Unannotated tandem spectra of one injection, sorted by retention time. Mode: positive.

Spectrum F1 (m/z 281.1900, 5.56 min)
strong (>30%): 95.0859 109.1014 173.0959 187.1116 197.0960 211.1116 225.1272 239.1426 281.1897
medium (5-30%): 147.0804 185.0960 199.1116 212.1155 252.1505

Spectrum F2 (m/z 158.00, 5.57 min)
strong (>30%): 97.0080 106.9923 115.9643 125.0027
medium (5-30%): 55.9351 74.9381 76.9335 78.9976 92.9485 102.0917 117.9597 128.9509 133.9746
weak (<5%): 135.9702

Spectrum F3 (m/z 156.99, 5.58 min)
strong (>30%): 74.9381 115.9643
medium (5-30%): 92.9485 97.0080 106.9923 125.0026 133.9747
weak (<5%): 78.9975

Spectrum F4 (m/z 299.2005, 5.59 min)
strong (>30%): 173.0957 187.1115 199.1117 211.1114 213.1272
medium (5-30%): 57.0704 69.0704 81.0703 95.0858 109.1011 201.1271 225.1273 241.1572 281.1893

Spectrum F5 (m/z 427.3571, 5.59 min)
strong (>30%): 81.0704 95.0859 107.0858 109.1013 119.0856 121.1014 133.1012 135.1169 147.1168 159.1168 161.1324 187.1480 189.1636 201.1636

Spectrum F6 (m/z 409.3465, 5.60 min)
strong (>30%): 81.0704 95.0859 107.0858 109.1014 119.0856 121.1013 133.1011 135.1168 147.1168 159.1166 161.1324 175.1481 187.1480 201.1636

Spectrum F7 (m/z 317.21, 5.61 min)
strong (>30%): 285.1824
medium (5-30%): 56.9655 80.0237 95.0859 97.9917 165.0886 285.1126 286.1859 317.2080
weak (<5%): 109.1015 121.1015 148.0859 151.0754 216.1523

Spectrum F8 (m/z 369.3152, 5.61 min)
strong (>30%): 63.9817 81.0704 93.0703 95.0858 107.0858 109.1015 119.0857 121.1013 133.1011 135.1171 147.1168 149.1322 161.1323 163.1479

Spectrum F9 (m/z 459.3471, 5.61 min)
strong (>30%): 81.0704 95.0860 107.0858 109.1014 119.0857 121.1014 123.1170 135.1170 147.1165 149.1325 191.1794 423.3254 459.3468
medium (5-30%): 133.1016

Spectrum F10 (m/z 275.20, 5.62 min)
strong (>30%): 67.0548 79.0547 81.0704 91.0547 93.0703 95.0860 105.0703 107.0860 119.0859 131.0856 133.1013 145.1014 147.1169 275.2006

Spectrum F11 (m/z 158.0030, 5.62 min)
strong (>30%): 97.0080 106.9922 115.9643 125.0026
medium (5-30%): 55.9351 74.9381 76.9335 78.9976 92.9485 102.0917 117.9597 128.9509 133.9747
weak (<5%): 135.9701

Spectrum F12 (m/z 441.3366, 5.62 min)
strong (>30%): 81.0704 95.0495 95.0859 107.0858 109.1014 119.0859 121.1014 123.1169 133.1011 135.1169 149.1323 161.1326 189.1632 423.3237

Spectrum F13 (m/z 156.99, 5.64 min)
strong (>30%): 74.9381 115.9642
medium (5-30%): 92.9485 97.0080 106.9922 125.0026 133.9746
weak (<5%): 78.9975

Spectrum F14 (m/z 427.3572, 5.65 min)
strong (>30%): 81.0704 95.0860 107.0859 109.1015 119.0857 121.1014 123.1171 133.1013 135.1170 147.1166 149.1326 161.1326 163.1482 187.1480

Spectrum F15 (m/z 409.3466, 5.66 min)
strong (>30%): 69.0706 81.0704 95.0860 107.0859 109.1015 121.1014 123.1171 133.1013 135.1170 137.1328 149.1326 161.1326 187.1482 227.1794

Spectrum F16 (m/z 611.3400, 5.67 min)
strong (>30%): 511.2352 517.2823 527.2664 545.2779
medium (5-30%): 294.0757 451.2258 453.2644 455.2808 499.2742 501.2938 512.2416 528.2686 546.2802
weak (<5%): 518.2851

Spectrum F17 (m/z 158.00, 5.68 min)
strong (>30%): 97.0079 106.9922 115.9643 125.0026
medium (5-30%): 55.9351 74.9381 76.9335 78.9975 92.9485 102.0917 117.9597 128.9509 133.9746
weak (<5%): 135.9700

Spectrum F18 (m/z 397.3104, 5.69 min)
strong (>30%): 81.0704 95.0860 109.1015 121.1014 133.1012 135.1169 147.1169 161.1325
medium (5-30%): 107.0859 119.0859 123.1170 191.1794 203.1798 217.1224

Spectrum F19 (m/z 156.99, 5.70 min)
strong (>30%): 74.9381 115.9644
medium (5-30%): 92.9485 97.0080 106.9923 125.0027 133.9748
weak (<5%): 78.9976

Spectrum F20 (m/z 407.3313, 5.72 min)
strong (>30%): 69.0705 81.0704 95.0860 107.0859 109.1015 119.0858 121.1014 123.1171 133.1013 135.1168 147.1168 171.1167 185.1325 199.1481

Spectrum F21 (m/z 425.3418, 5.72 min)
strong (>30%): 81.0704 95.0860 107.0860 109.1015 119.0859 121.1015 133.1014 135.1171 145.1013 147.1169 149.1324 161.1328 163.1483 185.1325

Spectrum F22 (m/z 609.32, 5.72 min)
strong (>30%): 499.2718 517.2828 525.2513 527.2692 543.2619
medium (5-30%): 294.0762 381.1729 397.2034 451.2388 481.2620 500.2743 509.2176 510.2277 544.2670

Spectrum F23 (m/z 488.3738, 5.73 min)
strong (>30%): 81.0704 95.0860 109.1016 123.1171 137.1327
medium (5-30%): 83.0860 121.1016 135.1167 151.1484 179.1793 185.1329 227.1433 257.1895 407.3311

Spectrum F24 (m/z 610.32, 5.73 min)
strong (>30%): 499.2720 500.2760 501.2675 517.2825 518.2859 525.2511 527.2654 543.2628 544.2653
medium (5-30%): 481.2627 510.2245 526.2535 528.2728 545.2636

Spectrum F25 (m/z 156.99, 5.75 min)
strong (>30%): 74.9381 115.9643
medium (5-30%): 92.9485 97.0080 106.9923 125.0027 133.9747
weak (<5%): 78.9976

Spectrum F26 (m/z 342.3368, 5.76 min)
strong (>30%): 72.0814
medium (5-30%): 57.0706 69.0705 71.0861 83.0861 85.1016 90.0918 95.0860 109.1016 123.1171 297.2785 342.3376
weak (<5%): 81.0704 97.1017

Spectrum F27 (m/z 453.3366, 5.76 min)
strong (>30%): 81.0704 95.0859 109.1014 123.1170 137.1325
medium (5-30%): 57.0705 63.9928 67.0548 69.0705 83.0860 121.1016 209.1324 211.1475 227.1429

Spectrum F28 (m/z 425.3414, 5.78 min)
strong (>30%): 63.9868 81.0704 95.0858 107.0858 109.1014 119.0857 121.1012 123.1169 133.1014 135.1167 149.1324 161.1322
medium (5-30%): 159.1169 189.1634

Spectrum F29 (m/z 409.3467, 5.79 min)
strong (>30%): 81.0704 95.0859 107.0858 109.1015 121.1013 133.1012 135.1168 147.1167 149.1323 163.1479 175.1482 177.1637 203.1794 205.1586

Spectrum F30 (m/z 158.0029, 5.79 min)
strong (>30%): 106.9923 115.9643 125.0026
medium (5-30%): 74.9381 76.9335 78.9976 92.9485 97.0080 102.0917 117.9597 128.9510 133.9746 135.9702
weak (<5%): 55.9351

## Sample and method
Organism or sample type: Euphorbiaceae
Instrument: Q-Exactive Plus
Study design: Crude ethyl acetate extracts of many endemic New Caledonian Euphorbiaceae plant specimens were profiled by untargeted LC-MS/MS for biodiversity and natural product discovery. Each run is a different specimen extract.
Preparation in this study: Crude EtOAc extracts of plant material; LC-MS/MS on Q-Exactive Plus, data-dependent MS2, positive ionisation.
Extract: ethyl acetate
Material: plant crude extract
Method: Q-Exactive Plus, ddMS2, positive mode
Setting: New Caledonia
Project: New Caledonian Euphorbiaceae part2
Accession: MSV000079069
